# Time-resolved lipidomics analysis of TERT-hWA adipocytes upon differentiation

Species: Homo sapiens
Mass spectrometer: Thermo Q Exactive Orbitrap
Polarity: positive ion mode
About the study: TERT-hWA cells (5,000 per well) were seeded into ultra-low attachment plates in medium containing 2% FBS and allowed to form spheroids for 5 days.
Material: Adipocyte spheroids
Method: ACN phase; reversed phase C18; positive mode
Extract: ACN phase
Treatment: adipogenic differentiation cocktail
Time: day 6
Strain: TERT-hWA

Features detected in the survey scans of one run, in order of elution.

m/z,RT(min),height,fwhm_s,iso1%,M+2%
376.306,1.40,7.7e4,11,-,-
356.243,1.40,7.2e4,32,-,-
368.280,1.40,6.0e4,24,-,-
345.240,1.40,3.9e4,43,-,-
267.232,1.40,2.7e4,99,-,-
284.838,1.40,2.3e4,45,-,-
474.772,1.40,2.1e4,16,-,-
337.235,1.45,9.6e4,21,-,-
293.210,1.45,8.1e4,38,-,-
316.285,1.45,6.3e4,30,-,-
364.811,1.45,6.0e4,221,-,-
332.259,1.45,5.1e4,13,-,-
253.162,1.45,5.0e4,11,-,-
346.295,1.45,3.8e4,32,-,-
398.291,1.45,3.0e4,13,-,-
287.201,1.49,7.8e4,27,-,-
348.825,1.49,6.6e4,264,-,-
266.212,1.49,5.9e4,16,-,-
477.301,1.49,5.4e4,11,-,-
310.238,1.49,4.4e4,46,-,-
366.301,1.49,3.3e4,35,-,-
271.206,1.49,2.7e4,40,-,-
420.812,1.49,2.7e4,114,-,-
336.852,1.49,2.3e4,45,-,-
542.760,1.49,1.9e4,29,-,-
384.275,1.54,1.3e5,13,-,-
277.180,1.54,1.1e5,11,-,-
364.285,1.54,5.2e4,19,-,-
291.195,1.54,5.0e4,16,-,-
271.115,1.54,3.8e4,16,-,-
468.260,1.54,2.9e4,16,-,-
390.322,1.54,2.5e4,13,-,-
253.144,1.54,2.2e4,13,-,-
307.188,1.58,1.2e5,19,-,-
339.217,1.58,1.1e5,11,-,-
382.259,1.58,9.4e4,11,-,-
327.157,1.58,5.2e4,8,-,-
307.857,1.58,2.5e4,30,-,-
309.242,1.58,2.3e4,11,-,-
481.357,1.58,2.0e4,22,-,-
265.217,1.62,6.6e4,16,-,-
378.322,1.62,6.5e4,16,-,-
349.236,1.62,2.8e4,11,-,-
396.312,1.62,2.4e4,19,-,-
400.306,1.62,2.1e4,21,-,-
277.163,1.62,2.1e4,13,-,-
488.798,1.62,2.0e4,75,-,-
369.348,1.67,1.3e5,8,-,-
357.147,1.67,1.3e5,14,-,-
251.201,1.67,7.0e4,46,-,-
425.135,1.67,4.6e4,11,-,-
415.106,1.67,4.3e4,11,-,-
261.222,1.67,4.0e4,16,-,-
477.097,1.67,3.6e4,11,-,-
325.236,1.67,1.8e4,22,-,-
372.275,1.72,1.0e5,11,-,-
343.259,1.72,9.8e4,11,-,-
664.464,1.72,9.5e4,8,-,-
288.254,1.72,8.1e4,32,-,-
412.306,1.72,4.9e4,24,-,-
286.274,1.72,3.6e4,120,-,-
499.079,1.72,3.1e4,11,-,-
290.233,1.72,2.8e4,16,-,-
262.181,1.76,7.8e4,11,-,-
278.894,1.76,6.1e4,133,-,-
616.464,1.76,5.3e4,13,-,-
368.316,1.76,4.0e4,35,-,-
256.300,1.76,3.2e4,11,-,-
404.265,1.76,1.8e4,16,-,-
576.411,1.81,1.5e5,11,-,-
489.359,1.81,1.2e5,13,-,-
416.268,1.81,1.1e5,8,-,-
507.370,1.81,1.1e5,11,-,-
334.274,1.81,3.7e4,45,-,-
382.837,1.81,2.3e4,101,-,-
460.294,1.85,1.3e5,11,-,-
368.293,1.85,1.2e5,8,-,-
324.253,1.85,9.4e4,19,-,-
528.412,1.85,9.3e4,11,-,-
289.216,1.85,6.7e4,54,-,-
350.822,1.85,5.1e4,253,-,-
366.264,1.85,4.4e4,62,-,-
271.227,1.85,3.1e4,93,-,-
273.221,1.85,2.6e4,24,-,-
404.839,1.85,2.3e4,61,-,-
366.807,1.85,2.3e4,69,-,-
266.197,1.85,2.1e4,29,-,-
284.850,1.85,1.9e4,48,-,-
283.890,1.85,1.9e4,59,-,-
864.626,1.89,1.2e5,8,-,-
342.168,1.89,1.1e5,11,-,-
484.385,1.89,1.0e5,13,-,-
310.202,1.89,7.5e4,11,-,-
265.144,1.89,7.2e4,11,-,-
352.248,1.89,6.4e4,11,-,-
414.868,1.89,4.3e4,192,-,-
420.825,1.89,2.5e4,43,-,-
300.822,1.89,2.2e4,91,-,-
426.801,1.89,2.1e4,51,-,-
281.173,1.94,9.3e4,11,-,-
318.301,1.94,6.7e4,8,-,-
702.501,1.94,5.8e4,11,-,-
276.217,1.94,4.8e4,19,-,-
374.327,1.94,3.5e4,67,-,-
252.181,1.94,3.0e4,173,-,-
456.334,1.94,3.0e4,13,-,-
273.861,1.94,2.4e4,56,-,-
285.243,1.94,2.2e4,48,-,-
682.807,1.94,2.1e4,45,-,-
291.232,1.94,2.1e4,37,-,-
342.829,1.94,2.0e4,37,-,-
504.784,1.94,1.9e4,21,-,-
444.332,1.98,1.4e5,11,-,-
318.243,1.98,1.2e5,13,-,-
440.359,1.98,1.2e5,13,-,-
320.258,1.98,8.7e4,13,-,-
658.474,1.98,6.6e4,11,-,-
322.273,1.98,2.7e4,19,-,-
368.810,1.98,2.5e4,114,-,-
394.296,1.98,2.5e4,40,-,-
296.863,1.98,2.4e4,109,-,-
294.170,1.98,1.7e4,19,-,-
400.306,2.03,1.0e5,8,-,-
614.448,2.03,1.0e5,13,38,-
396.332,2.03,9.1e4,16,-,-
386.291,2.03,4.6e4,11,-,-
356.316,2.03,2.1e4,56,-,-
398.291,2.07,1.3e5,13,-,-
352.306,2.07,1.3e5,16,-,-
275.237,2.07,9.5e4,11,-,-
372.311,2.07,5.4e4,19,-,-
335.279,2.07,2.9e4,37,-,-
386.327,2.07,2.4e4,40,-,-
580.416,2.07,2.3e4,21,-,-
262.888,2.12,1.0e5,235,-,-
340.285,2.12,3.6e4,75,-,-
439.151,2.12,3.5e4,16,-,-
366.322,2.12,2.0e4,13,-,-
350.254,2.12,2.0e4,40,-,-
305.269,2.16,1.3e5,16,-,-
371.163,2.16,8.2e4,19,-,-
309.283,2.16,5.1e4,19,-,-
429.122,2.16,2.5e4,16,-,-
351.251,2.16,2.4e4,16,-,-
406.245,2.16,2.0e4,16,-,-
401.233,2.20,1.4e5,8,-,-
390.285,2.20,1.4e5,11,-,-
383.222,2.20,1.4e5,8,-,-
367.209,2.20,7.9e4,11,-,-
362.254,2.20,7.6e4,19,-,-
253.216,2.20,6.0e4,19,-,-
630.479,2.20,3.7e4,11,-,-
329.211,2.25,1.4e5,8,-,-
374.269,2.25,1.4e5,8,-,-
389.112,2.25,1.4e5,8,-,-
368.280,2.25,6.6e4,13,-,-
586.453,2.25,4.9e4,19,-,-
466.374,2.25,4.7e4,11,-,-
340.248,2.25,4.5e4,13,-,-
298.274,2.25,4.0e4,29,-,-
432.799,2.25,3.3e4,208,-,-
536.390,2.25,3.2e4,27,-,-
323.221,2.25,2.9e4,32,-,-
374.290,2.25,2.8e4,64,-,-
307.304,2.25,2.8e4,16,-,-
422.348,2.29,1.4e5,11,-,-
258.279,2.29,1.3e5,16,-,-
261.243,2.29,1.1e5,16,-,-
269.209,2.29,1.1e5,19,-,-
278.269,2.29,7.5e4,21,-,-
542.427,2.29,5.0e4,13,-,-
526.294,2.29,4.1e4,11,-,-
516.307,2.29,3.8e4,11,-,-
558.403,2.29,3.0e4,27,-,-
284.870,2.34,1.4e5,221,-,-
376.285,2.34,1.2e5,11,-,-
507.370,2.34,1.1e5,13,-,-
808.542,2.34,1.1e5,13,-,-
452.278,2.34,8.9e4,13,-,-
294.866,2.34,6.8e4,213,-,-
529.383,2.34,6.5e4,11,-,-
362.853,2.34,5.2e4,264,-,-
313.215,2.34,5.1e4,13,-,-
374.839,2.34,4.4e4,347,-,-
370.332,2.34,2.3e4,29,-,-
294.192,2.34,1.8e4,35,-,-
253.143,2.34,1.7e4,24,-,-
378.322,2.38,1.5e5,11,-,-
485.357,2.38,1.2e5,16,-,-
350.290,2.38,7.6e4,11,-,-
356.910,2.38,7.0e4,251,-,-
498.401,2.38,5.7e4,13,-,-
346.880,2.38,4.2e4,210,-,-
514.878,2.38,2.7e4,50,-,-
283.176,2.38,2.6e4,42,-,-
356.353,2.38,2.4e4,29,-,-
430.854,2.38,2.2e4,66,-,-
764.516,2.43,1.0e5,11,-,-
258.243,2.43,4.0e4,24,-,-
334.295,2.43,3.3e4,34,-,-
